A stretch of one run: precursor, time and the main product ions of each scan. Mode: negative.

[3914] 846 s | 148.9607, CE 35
• 148.9608 → 100
• 74.9925 → 57

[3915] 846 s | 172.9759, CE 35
• 172.9759 → 85
• 154.9584 → 5
• 154.9465 → 10
• 132.9832 → 100
• 90.9700 → 16
• 74.9925 → 51

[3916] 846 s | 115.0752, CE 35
• 115.0751 → 100
• 100.0937 → 6
• 74.9925 → 56
• 73.0394 → 19
• 72.1045 → 6
• 71.0489 → 16
• 71.0126 → 13
• 69.0701 → 5

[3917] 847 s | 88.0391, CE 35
• 88.0391 → 100
• 82.6304 → 13
• 78.9772 → 14
• 75.6678 → 14
• 75.4608 → 14
• 72.3751 → 13
• 72.3708 → 14
• 72.3665 → 13
• 68.1517 → 13
• 57.1099 → 11
• 56.6268 → 12

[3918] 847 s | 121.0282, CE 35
• 121.0284 → 87
• 114.1298 → 14
• 114.0639 → 14
• 111.9841 → 11
• 111.8475 → 11
• 94.9918 → 100
• 93.0333 → 24
• 83.9382 → 12
• 65.9974 → 14
• 65.0133 → 15
• 57.0623 → 12

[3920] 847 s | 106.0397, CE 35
• 106.0398 → 100
• 102.9220 → 1
• 79.0289 → 1
• 65.0133 → 14
• 64.0180 → 12
• 59.9953 → 1

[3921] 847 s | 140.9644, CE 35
• 74.9925 → 100
• 63.9612 → 5

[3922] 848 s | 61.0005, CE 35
• 60.9918 → 100

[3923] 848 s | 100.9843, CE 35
• 87.0467 → 9
• 74.9926 → 100
• 60.9920 → 14
• 58.0287 → 21
• 57.0334 → 9
• 56.9946 → 22

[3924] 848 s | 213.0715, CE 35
• 157.0153 → 11
• 156.0116 → 9
• 149.1156 → 56
• 148.1123 → 8
• 147.0999 → 35
• 142.0042 → 21
• 141.0006 → 19
• 137.0462 → 8
• 136.0427 → 12
• 93.0527 → 15
• 92.0493 → 12
• 65.9685 → 9
• 64.9690 → 100
• 63.9612 → 49

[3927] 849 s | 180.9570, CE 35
• 180.9571 → 4
• 158.9753 → 15
• 140.9645 → 45
• 74.9926 → 100

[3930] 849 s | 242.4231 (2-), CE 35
• 242.4229 → 73
• 238.9205 → 18
• 229.9317 → 61
• 229.9155 → 19
• 229.4334 → 61
• 228.9330 → 76
• 216.9430 → 39
• 216.9255 → 36
• 216.4437 → 33
• 215.9435 → 26
• 207.9474 → 23
• 202.9539 → 19
• 176.9711 → 18
• 74.9925 → 100

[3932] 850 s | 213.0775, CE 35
• 213.0780 → 100
• 157.0153 → 2
• 156.0114 → 2
• 149.1155 → 13
• 147.0998 → 8
• 142.0041 → 5
• 141.0006 → 3
• 137.0463 → 2
• 136.0427 → 3
• 93.0527 → 3
• 92.0493 → 3
• 65.9684 → 2
• 64.9690 → 21
• 63.9612 → 11

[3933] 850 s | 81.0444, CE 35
• 81.0445 → 100
• 78.9578 → 4
• 65.0133 → 18
• 64.0181 → 5

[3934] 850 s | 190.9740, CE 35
• 190.9740 → 100
• 164.9385 → 11
• 150.9583 → 4
• 134.9807 → 1
• 132.9832 → 3
• 90.9700 → 4
• 76.9900 → 1
• 74.9925 → 1

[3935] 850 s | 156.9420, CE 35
• 156.9424 → 5
• 133.9840 → 6
• 130.0399 → 8
• 93.0526 → 27
• 92.0492 → 5
• 90.9701 → 100
• 74.9925 → 13

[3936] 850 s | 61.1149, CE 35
• 60.9918 → 100

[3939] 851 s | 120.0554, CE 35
• 120.0555 → 100
• 94.9917 → 3
• 79.0289 → 5
• 72.0993 → 3
• 70.8773 → 3
• 69.0994 → 2
• 65.0132 → 3
• 63.9418 → 2
• 61.9871 → 11

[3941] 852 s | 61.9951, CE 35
• 61.9951 → 26
• 61.9871 → 100

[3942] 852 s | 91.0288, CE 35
• 91.0289 → 100
• 74.9895 → 55
• 64.0180 → 7
• 59.9660 → 6
• 50.0023 → 25

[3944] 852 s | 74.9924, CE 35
• 74.9925 → 100

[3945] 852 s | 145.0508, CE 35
• 145.0505 → 59
• 118.0398 → 100
• 101.0594 → 16
• 83.0489 → 13
• 77.0132 → 15
• 54.0625 → 12
• 52.0744 → 11

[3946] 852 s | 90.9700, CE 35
• 90.9701 → 100
• 74.9895 → 8
• 69.0804 → 1
• 59.9661 → 1
• 50.0024 → 4

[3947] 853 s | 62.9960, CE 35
• 62.9961 → 100
• 60.9919 → 1

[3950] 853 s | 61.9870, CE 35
• 61.9951 → 26
• 61.9871 → 100

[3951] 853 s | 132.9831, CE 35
• 132.9832 → 100
• 115.0025 → 2
• 106.0397 → 1
• 93.0001 → 4
• 91.0290 → 1
• 74.9925 → 9
• 71.0125 → 1
• 65.0132 → 1

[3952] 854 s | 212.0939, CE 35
• 156.0114 → 20
• 148.1121 → 64
• 146.0965 → 38
• 141.0005 → 43
• 136.0427 → 25
• 92.0493 → 30
• 64.9690 → 100
• 63.9612 → 45

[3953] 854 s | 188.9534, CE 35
• 188.9535 → 11
• 174.9402 → 9
• 148.9608 → 100
• 132.9832 → 9
• 90.9701 → 6
• 74.9925 → 16

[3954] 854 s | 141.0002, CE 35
• 141.0004 → 5
• 74.9925 → 100
• 63.9612 → 5

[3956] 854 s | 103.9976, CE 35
• 102.0288 → 10
• 94.0390 → 10
• 75.9483 → 9
• 60.0078 → 100

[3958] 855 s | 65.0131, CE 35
• 65.0133 → 100
• 64.9690 → 2
• 64.0055 → 3

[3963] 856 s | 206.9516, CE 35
• 206.9518 → 100
• 188.9419 → 1
• 148.9609 → 1
• 132.9832 → 7
• 74.9925 → 2

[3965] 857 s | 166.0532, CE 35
• 166.0534 → 100
• 80.9638 → 4
• 79.9561 → 47

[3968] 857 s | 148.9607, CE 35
• 148.9608 → 100
• 74.9925 → 57

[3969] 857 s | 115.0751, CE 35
• 115.0752 → 100
• 104.9493 → 6
• 74.9925 → 55
• 73.0396 → 16
• 71.0490 → 15
• 71.0126 → 13
• 66.0715 → 5
• 59.0901 → 5

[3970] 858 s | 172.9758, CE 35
• 172.9760 → 90
• 154.9589 → 6
• 154.9464 → 12
• 132.9832 → 100
• 132.0555 → 6
• 90.9701 → 20
• 74.9925 → 50

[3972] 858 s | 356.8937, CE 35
• 356.8930 → 47
• 348.9266 → 24
• 343.8927 → 6
• 330.9349 → 8
• 330.9148 → 100
• 330.8930 → 7
• 322.3865 → 6
• 321.8849 → 11
• 308.8971 → 8
• 304.9351 → 45
• 304.9158 → 6
• 286.9010 → 7
• 264.9429 → 22
• 61.9871 → 6

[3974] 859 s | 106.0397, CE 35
• 106.0398 → 100
• 102.9222 → 1
• 79.0289 → 1
• 65.0133 → 14
• 64.0180 → 11
• 59.9952 → 1

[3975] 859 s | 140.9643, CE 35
• 74.9925 → 100
• 63.9612 → 6

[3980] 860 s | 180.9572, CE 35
• 180.9572 → 5
• 158.9753 → 17
• 140.9645 → 48
• 74.9925 → 100

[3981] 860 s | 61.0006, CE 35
• 60.9918 → 100

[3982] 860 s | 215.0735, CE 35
• 215.0735 → 100
• 192.9510 → 5
• 174.9403 → 9
• 149.1154 → 12
• 148.9609 → 34
• 147.0998 → 8
• 144.0080 → 5
• 143.9997 → 5
• 142.9963 → 4
• 132.9832 → 4
• 93.0527 → 4
• 74.9925 → 4
• 66.9648 → 22
• 65.9570 → 11

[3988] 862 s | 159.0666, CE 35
• 159.0666 → 56
• 132.9831 → 14
• 132.0556 → 30
• 119.0477 → 10
• 118.0398 → 10
• 106.0398 → 56
• 93.0528 → 17
• 91.0288 → 8
• 90.9700 → 14
• 78.9176 → 100
• 76.9901 → 28
• 74.9925 → 80
• 65.0132 → 25
• 61.9871 → 9

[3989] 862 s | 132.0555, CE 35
• 132.0556 → 86
• 126.1183 → 4
• 105.0446 → 27
• 93.0001 → 13
• 91.0289 → 100
• 86.8694 → 4
• 81.0445 → 15
• 74.9925 → 28
• 67.0289 → 55
• 65.0133 → 13
• 50.0022 → 4

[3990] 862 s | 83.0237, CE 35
• 83.0238 → 100
• 68.0004 → 1
• 66.9580 → 1
• 65.0133 → 1

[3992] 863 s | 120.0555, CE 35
• 120.0555 → 100
• 118.0405 → 1
• 106.9385 → 1
• 105.0319 → 1
• 94.9919 → 3
• 87.9977 → 2
• 79.0289 → 5
• 65.0132 → 3
• 61.9871 → 4

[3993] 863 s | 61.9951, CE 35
• 61.9951 → 28
• 61.9871 → 100

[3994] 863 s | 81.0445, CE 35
• 81.0445 → 100
• 78.9578 → 3
• 65.0133 → 20
• 64.0181 → 6

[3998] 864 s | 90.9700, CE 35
• 90.9701 → 100
• 74.9896 → 9
• 70.1028 → 1
• 64.0181 → 1
• 63.0339 → 1
• 61.9358 → 1
• 50.0024 → 4

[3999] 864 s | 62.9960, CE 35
• 62.9961 → 100

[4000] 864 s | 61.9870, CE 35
• 61.9952 → 27
• 61.9871 → 100
• 60.9919 → 1

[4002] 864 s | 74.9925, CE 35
• 74.9925 → 100

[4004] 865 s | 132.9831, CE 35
• 132.9832 → 100
• 115.0025 → 1
• 106.0398 → 2
• 93.0001 → 4
• 91.0288 → 1
• 74.9925 → 8
• 71.0126 → 1
• 65.0132 → 2

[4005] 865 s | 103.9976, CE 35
• 79.0151 → 10
• 74.0232 → 12
• 74.0046 → 8
• 60.0078 → 100

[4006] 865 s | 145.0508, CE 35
• 145.0509 → 51
• 118.0398 → 100
• 117.9394 → 10
• 83.0488 → 12
• 77.0132 → 11
• 69.0762 → 8
• 65.9957 → 8
• 65.9382 → 8
• 64.9896 → 7
• 59.8863 → 9

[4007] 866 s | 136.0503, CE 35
• 136.0505 → 100
• 118.0400 → 31
• 109.0396 → 41
• 106.0398 → 32
• 105.0425 → 23
• 96.0316 → 38
• 95.0235 → 25
• 67.0288 → 36
• 65.0132 → 39
• 61.9872 → 25

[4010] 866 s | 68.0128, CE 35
• 68.0129 → 100
• 65.9972 → 4
• 50.0024 → 35

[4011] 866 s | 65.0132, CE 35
• 65.0132 → 100
• 64.9690 → 2
• 64.0054 → 2

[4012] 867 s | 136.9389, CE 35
• 136.9389 → 100
• 79.9561 → 1

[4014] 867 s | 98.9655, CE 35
• 98.9629 → 100
• 81.9519 → 20

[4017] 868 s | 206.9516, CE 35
• 206.9518 → 100
• 155.9272 → 1
• 136.9390 → 1
• 132.9831 → 8
• 128.8760 → 1
• 126.9037 → 1
• 76.9900 → 1
• 74.9925 → 3

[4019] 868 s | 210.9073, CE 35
• 210.9076 → 100
• 170.9274 → 3
• 156.0115 → 7
• 152.9166 → 31
• 148.1122 → 26
• 146.0965 → 15
• 141.0005 → 17
• 136.9390 → 66
• 136.0426 → 8
• 92.0493 → 11
• 64.9690 → 41
• 63.9612 → 21

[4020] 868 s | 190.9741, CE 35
• 190.9741 → 100
• 164.9386 → 25
• 164.0452 → 2
• 150.9588 → 5
• 132.9833 → 4
• 121.0396 → 2
• 111.0077 → 3
• 108.0553 → 2
• 108.0352 → 2
• 105.0449 → 3
• 90.9700 → 8
• 81.0448 → 2
• 58.0283 → 2

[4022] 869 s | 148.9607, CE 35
• 148.9608 → 100
• 106.0398 → 3
• 103.0025 → 3
• 87.0075 → 12
• 74.9925 → 55
• 72.9918 → 6

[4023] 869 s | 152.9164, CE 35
• 152.9822 → 1
• 152.9702 → 1
• 152.9165 → 100

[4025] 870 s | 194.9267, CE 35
• 96.9588 → 100

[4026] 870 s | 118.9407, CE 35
• 118.9408 → 100
• 95.9510 → 31

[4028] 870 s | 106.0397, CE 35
• 106.0398 → 100
• 79.0289 → 1
• 65.0132 → 15
• 64.0180 → 11
• 59.9953 → 1

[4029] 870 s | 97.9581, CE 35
• 97.9583 → 100
• 81.9519 → 1
• 80.9555 → 4

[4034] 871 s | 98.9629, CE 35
• 98.9628 → 100
• 81.9603 → 3
• 81.9519 → 22

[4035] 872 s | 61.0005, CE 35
• 60.9918 → 100

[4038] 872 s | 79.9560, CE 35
• 79.9561 → 100

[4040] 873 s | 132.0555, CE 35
• 132.0556 → 100
• 105.0446 → 27
• 93.0001 → 8
• 91.0289 → 96
• 90.0336 → 7
• 81.0446 → 19
• 67.0289 → 61
• 65.0132 → 16
• 64.0179 → 7

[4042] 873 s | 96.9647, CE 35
• 79.9561 → 100

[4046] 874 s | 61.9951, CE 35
• 61.9951 → 37
• 61.9871 → 100

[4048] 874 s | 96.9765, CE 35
• 79.9561 → 100

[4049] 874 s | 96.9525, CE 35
• 79.9560 → 100

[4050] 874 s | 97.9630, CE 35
• 97.9627 → 100
• 81.9518 → 9
• 80.9598 → 4
• 80.9554 → 24

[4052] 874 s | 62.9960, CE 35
• 62.9961 → 100

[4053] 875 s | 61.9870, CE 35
• 61.9951 → 37
• 61.9871 → 100

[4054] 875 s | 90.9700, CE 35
• 90.9700 → 100
• 75.9610 → 2
• 75.9006 → 1
• 74.9895 → 18
• 72.9153 → 1
• 64.0179 → 2
• 64.0053 → 1
• 59.9660 → 2
• 57.8890 → 1
• 50.0024 → 12

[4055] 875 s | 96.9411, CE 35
• 79.9560 → 100

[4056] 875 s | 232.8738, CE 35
• 232.8739 → 53
• 170.9272 → 10
• 152.9165 → 100
• 96.9588 → 40

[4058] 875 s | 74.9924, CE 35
• 74.9925 → 100
• 59.9660 → 1

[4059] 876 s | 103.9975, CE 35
• 91.2368 → 7
• 87.2603 → 6
• 87.2103 → 6
• 83.4580 → 7
• 83.0316 → 6
• 79.1882 → 6
• 79.1537 → 6
• 78.7394 → 7
• 73.5116 → 6
• 72.4465 → 7
• 67.2495 → 7
• 64.8896 → 6
• 60.0078 → 100
• 52.1570 → 7

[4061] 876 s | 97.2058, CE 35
• 79.9561 → 100

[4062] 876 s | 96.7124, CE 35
• 79.9561 → 100

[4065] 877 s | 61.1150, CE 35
• 60.9918 → 100

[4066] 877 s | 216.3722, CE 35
• 136.9389 → 92
• 96.9588 → 100

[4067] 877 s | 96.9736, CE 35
• 79.9561 → 100

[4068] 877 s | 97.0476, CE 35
• 79.9561 → 100

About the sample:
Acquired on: Q Exactive
Preparation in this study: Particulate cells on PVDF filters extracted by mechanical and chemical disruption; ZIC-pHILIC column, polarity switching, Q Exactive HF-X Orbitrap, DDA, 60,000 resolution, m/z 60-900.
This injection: latitude and longitude as deposited: 48.15 N, 123.01 W; treatment: 13C7,15N-labelled homarine; time: 6 hours; dose: 90 nM; material: marine particulate matter on filter; setting: Puget Sound seawater, 8 m depth, summer; method: HILIC negative mode DDA
Project: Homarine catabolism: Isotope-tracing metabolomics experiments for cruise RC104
